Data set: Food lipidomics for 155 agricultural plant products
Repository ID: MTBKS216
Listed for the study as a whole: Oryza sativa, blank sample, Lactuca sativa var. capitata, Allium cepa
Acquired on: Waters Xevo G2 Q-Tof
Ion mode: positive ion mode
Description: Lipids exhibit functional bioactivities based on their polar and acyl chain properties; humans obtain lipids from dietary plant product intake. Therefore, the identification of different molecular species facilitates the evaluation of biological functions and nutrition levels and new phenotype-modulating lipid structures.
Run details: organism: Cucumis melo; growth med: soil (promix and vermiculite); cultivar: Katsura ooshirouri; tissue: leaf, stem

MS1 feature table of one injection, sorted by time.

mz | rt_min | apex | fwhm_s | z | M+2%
179.0695 | 2.26 | 3.0e2 | 10 | - | -
617.4171 | 2.27 | 1.4e3 | 11 | - | -
183.1461 | 2.27 | 3.5e2 | 3 | - | -
125.1099 | 2.27 | 3.3e2 | 4 | - | -
599.4150 | 2.28 | 1.4e3 | 10 | - | -
245.2215 | 2.30 | 9.8e2 | 5 | - | -
356.2932 | 2.30 | 4.8e2 | 5 | - | -
185.1214 | 2.30 | 3.4e2 | 6 | - | -
583.4164 | 2.31 | 1.1e3 | 4 | - | -
245.2263 | 2.31 | 7.1e2 | 6 | - | -
332.2777 | 2.31 | 6.7e2 | 4 | - | -
660.4759 | 2.34 | 7.3e2 | 10 | 1 | -
199.1699 | 2.34 | 5.4e2 | 13 | - | -
594.2762 | 2.35 | 8.4e2 | 5 | - | -
169.1320 | 2.35 | 6.4e2 | 8 | - | -
629.4516 | 2.35 | 5.7e2 | 5 | - | -
617.3919 | 2.35 | 4.6e2 | 5 | - | -
183.1499 | 2.35 | 3.8e2 | 7 | - | -
800.5090 | 2.36 | 7.4e2 | 4 | - | -
616.4132 | 2.36 | 6.6e2 | 6 | - | -
630.4625 | 2.36 | 5.5e2 | 5 | - | -
726.4750 | 2.36 | 5.2e2 | 4 | - | -
731.4375 | 2.36 | 4.6e2 | 3 | - | -
801.5004 | 2.36 | 6.1e2 | 5 | - | -
1083.5550 | 2.36 | 5.1e2 | 4 | - | -
1083.2039 | 2.36 | 5.0e2 | 7 | - | -
872.7538 | 2.36 | 4.4e2 | 3 | - | -
1165.3328 | 2.36 | 3.0e2 | 3 | - | -
300.2913 | 2.37 | 4.2e2 | 17 | - | -
1268.3614 | 2.38 | 4.4e2 | 4 | 3 | -
619.4299 | 2.39 | 1.2e3 | 7 | - | -
171.1451 | 2.39 | 8.6e2 | 3 | - | -
951.7519 | 2.39 | 6.4e2 | 3 | - | -
951.4981 | 2.39 | 4.3e2 | 4 | - | -
129.1046 | 2.39 | 3.6e2 | 10 | - | -
580.3964 | 2.42 | 7.9e2 | 5 | 1 | -
623.3928 | 2.42 | 3.9e2 | 5 | - | -
688.4905 | 2.42 | 3.7e2 | 5 | - | -
1153.6405 | 2.43 | 9.2e2 | 2 | - | -
1152.3255 | 2.43 | 7.0e2 | 3 | 1 | -
680.4859 | 2.44 | 1.1e3 | 4 | 1 | -
285.2184 | 2.44 | 5.6e2 | 4 | - | -
171.1483 | 2.45 | 8.0e2 | 14 | - | -
624.4122 | 2.46 | 4.0e2 | 3 | - | -
167.1112 | 2.46 | 3.2e2 | 6 | - | -
680.4702 | 2.47 | 5.4e2 | 5 | - | -
1077.5415 | 2.48 | 8.0e2 | 5 | 1 | -
790.5230 | 2.48 | 4.9e2 | 7 | 1 | -
660.4378 | 2.48 | 3.6e2 | 3 | - | -
1078.2196 | 2.49 | 1.5e3 | 3 | - | -
638.4388 | 2.49 | 1.4e3 | 3 | - | -
129.1049 | 2.49 | 4.3e2 | 3 | - | -
217.1131 | 2.50 | 3.0e2 | 6 | - | -
696.4778 | 2.51 | 1.3e3 | 5 | - | -
353.2665 | 2.51 | 8.6e2 | 5 | - | -
371.0966 | 2.51 | 5.5e2 | 10 | - | -
749.4944 | 2.51 | 3.0e2 | 9 | - | -
182.1257 | 2.53 | 4.3e2 | 7 | - | -
790.5083 | 2.53 | 4.1e2 | 7 | - | -
509.3632 | 2.53 | 3.1e2 | 7 | - | -
586.4383 | 2.54 | 4.9e2 | 11 | - | -
1160.0062 | 2.56 | 1.1e3 | 5 | - | -
748.4641 | 2.56 | 8.0e2 | 8 | - | -
623.4155 | 2.56 | 4.1e2 | 4 | 1 | -
645.4037 | 2.56 | 3.4e2 | 5 | - | -
1078.2071 | 2.58 | 1.3e3 | 8 | - | -
167.1067 | 2.58 | 1.2e3 | 11 | - | -
636.4251 | 2.58 | 9.6e2 | 8 | - | -
602.3262 | 2.58 | 9.0e2 | 7 | - | -
824.5409 | 2.58 | 7.0e2 | 6 | - | -
547.3935 | 2.58 | 6.5e2 | 10 | - | -
568.4322 | 2.58 | 4.8e2 | 8 | - | -
583.3327 | 2.58 | 3.5e2 | 6 | - | -
357.2985 | 2.61 | 1.4e3 | 4 | - | -
840.5399 | 2.61 | 1.1e3 | 7 | - | -
128.1068 | 2.61 | 7.0e2 | 12 | - | -
581.3975 | 2.61 | 5.2e2 | 8 | - | -
586.4120 | 2.61 | 5.1e2 | 10 | - | -
829.5489 | 2.62 | 8.2e2 | 8 | - | -
184.0748 | 2.62 | 6.0e2 | 7 | - | -
1078.5510 | 2.62 | 4.8e2 | 5 | - | -
660.4649 | 2.62 | 3.6e2 | 8 | - | -
125.1072 | 2.62 | 3.2e2 | 8 | - | -
199.1700 | 2.64 | 5.6e2 | 17 | - | -
391.2764 | 2.64 | 3.6e2 | 13 | - | -
568.4228 | 2.65 | 5.9e2 | 5 | - | -
1094.6068 | 2.65 | 4.0e2 | 3 | - | -
418.7763 | 2.66 | 8.5e2 | 7 | 2 | -
428.2863 | 2.66 | 3.9e2 | 5 | - | -
183.1410 | 2.66 | 3.5e2 | 8 | - | -
185.1508 | 2.66 | 3.4e2 | 6 | - | -
188.9523 | 2.67 | 5.8e2 | 5 | - | -
227.1970 | 2.67 | 4.1e2 | 7 | - | -
420.2767 | 2.68 | 8.1e2 | 5 | - | -
169.1336 | 2.68 | 6.5e2 | 9 | - | -
114.0906 | 2.68 | 4.2e2 | 8 | - | -
509.3541 | 2.68 | 3.0e2 | 3 | - | -
968.6035 | 2.70 | 4.0e2 | 8 | - | -
602.3147 | 2.72 | 1.4e3 | 6 | - | -
991.5624 | 2.72 | 9.6e2 | 6 | - | -
190.9582 | 2.72 | 7.7e2 | 46 | - | -
987.6353 | 2.72 | 7.5e2 | 7 | - | -
155.1079 | 2.72 | 4.8e2 | 7 | - | -
181.1232 | 2.73 | 1.5e3 | 6 | - | -
228.2026 | 2.73 | 6.0e2 | 5 | - | -
301.2138 | 2.73 | 4.7e2 | 16 | - | -
445.3116 | 2.73 | 3.6e2 | 9 | - | -
975.5625 | 2.73 | 3.1e2 | 8 | - | -
733.4504 | 2.74 | 8.1e2 | 4 | - | -
328.3244 | 2.74 | 6.8e2 | 9 | 1 | -
688.4907 | 2.74 | 6.3e2 | 13 | - | -
992.5445 | 2.74 | 4.3e2 | 6 | - | -
271.2730 | 2.74 | 3.9e2 | 8 | - | -
690.4934 | 2.74 | 3.4e2 | 8 | - | -
188.9606 | 2.76 | 7.5e2 | 22 | - | -
170.1215 | 2.76 | 4.6e2 | 9 | - | -
645.4156 | 2.76 | 4.3e2 | 7 | - | -
567.4014 | 2.77 | 5.7e2 | 9 | - | -
241.2114 | 2.77 | 3.0e2 | 7 | - | -
794.5114 | 2.78 | 4.8e2 | 8 | - | -
581.4036 | 2.78 | 3.7e2 | 6 | - | -
810.5268 | 2.79 | 1.4e3 | 7 | 1 | -
171.1454 | 2.79 | 4.8e2 | 4 | - | -
170.1283 | 2.81 | 8.1e2 | 69 | - | -
427.7747 | 2.84 | 4.7e2 | 8 | - | -
129.0997 | 2.84 | 3.4e2 | 8 | - | -
566.3812 | 2.85 | 7.1e2 | 7 | - | -
429.2880 | 2.85 | 5.1e2 | 8 | - | -
659.4691 | 2.86 | 5.1e2 | 5 | - | -
604.4252 | 2.87 | 1.3e3 | 10 | - | -
421.2870 | 2.87 | 9.8e2 | 7 | - | -
171.1494 | 2.87 | 6.3e2 | 23 | - | -
520.3475 | 2.87 | 5.6e2 | 3 | - | -
118.0869 | 2.87 | 3.2e2 | 3 | - | -
424.2838 | 2.89 | 7.9e2 | 6 | - | -
659.4799 | 2.89 | 5.0e2 | 10 | - | -
681.4953 | 2.89 | 4.2e2 | 8 | - | -
586.4422 | 2.89 | 3.4e2 | 14 | - | -
142.1228 | 2.89 | 3.2e2 | 31 | - | -
412.7762 | 2.91 | 1.4e3 | 8 | - | -
421.2697 | 2.91 | 1.3e3 | 8 | - | -
423.7827 | 2.91 | 8.3e2 | 5 | - | -
970.6109 | 2.91 | 8.0e2 | 8 | - | -
350.7608 | 2.91 | 6.8e2 | 7 | - | -
169.1299 | 2.91 | 5.9e2 | 8 | - | -
199.1708 | 2.91 | 3.5e2 | 8 | - | -
975.5576 | 2.91 | 3.4e2 | 5 | - | -
363.2697 | 2.91 | 3.2e2 | 6 | - | -
114.0920 | 2.91 | 3.2e2 | 5 | - | -
828.5181 | 2.91 | 3.1e2 | 10 | - | -
410.7732 | 2.93 | 1.3e3 | 9 | - | -
169.1351 | 2.93 | 6.8e2 | 27 | - | -
688.4776 | 2.93 | 6.4e2 | 12 | - | -
188.9573 | 2.93 | 6.3e2 | 32 | - | -
970.6016 | 2.93 | 5.1e2 | 6 | - | -
683.5145 | 2.93 | 4.8e2 | 9 | - | -
699.5280 | 2.93 | 4.0e2 | 7 | - | -
617.4309 | 2.93 | 3.3e2 | 7 | - | -
342.2646 | 2.93 | 3.3e2 | 10 | - | -
814.5369 | 2.95 | 1.2e3 | 5 | - | -
391.2880 | 2.95 | 1.1e3 | 6 | - | -
845.4796 | 2.95 | 8.9e2 | 8 | 1 | -
568.4336 | 2.95 | 5.7e2 | 11 | - | -
567.3897 | 2.95 | 4.2e2 | 10 | - | -
812.5445 | 2.97 | 1.3e3 | 7 | - | -
797.5432 | 2.97 | 6.1e2 | 9 | - | -
380.2632 | 2.99 | 9.0e2 | 3 | - | -
798.5491 | 2.99 | 8.6e2 | 10 | - | -
774.5356 | 2.99 | 7.6e2 | 6 | - | -
867.5877 | 2.99 | 5.9e2 | 4 | - | -
627.4621 | 2.99 | 5.1e2 | 8 | - | -
393.3494 | 3.00 | 7.6e2 | 5 | - | -
111.0921 | 3.00 | 4.7e2 | 18 | - | -
429.7875 | 3.00 | 4.3e2 | 5 | - | -
411.2833 | 3.00 | 3.5e2 | 20 | - | -
795.5281 | 3.01 | 5.9e2 | 4 | - | -
782.5444 | 3.01 | 4.3e2 | 4 | - | -
820.5050 | 3.02 | 8.0e2 | 2 | - | -
600.3212 | 3.02 | 5.2e2 | 12 | - | -
689.4831 | 3.02 | 3.7e2 | 10 | - | -
569.4328 | 3.03 | 4.5e2 | 5 | - | -
427.3541 | 3.03 | 4.3e2 | 5 | - | -
662.4969 | 3.03 | 3.5e2 | 8 | - | -
794.5388 | 3.04 | 1.1e3 | 16 | - | -
151.1241 | 3.04 | 7.1e2 | 4 | - | -
690.5146 | 3.04 | 3.7e2 | 6 | - | -
840.5260 | 3.05 | 4.2e2 | 10 | - | -
882.5816 | 3.05 | 3.9e2 | 11 | - | -
714.4904 | 3.06 | 4.4e2 | 7 | - | -
884.5955 | 3.06 | 3.4e2 | 4 | - | -
114.0906 | 3.06 | 3.1e2 | 41 | - | -
351.2656 | 3.09 | 1.3e3 | 10 | - | -
777.5114 | 3.09 | 1.0e3 | 7 | - | -
411.7781 | 3.09 | 6.4e2 | 12 | - | -
756.5478 | 3.09 | 5.3e2 | 4 | - | -
350.2636 | 3.09 | 5.2e2 | 8 | - | -
493.3630 | 3.09 | 5.2e2 | 9 | - | -
199.1673 | 3.09 | 5.0e2 | 7 | - | -
421.2655 | 3.09 | 4.3e2 | 14 | - | -
150.0250 | 3.12 | 1.3e3 | 9 | - | -
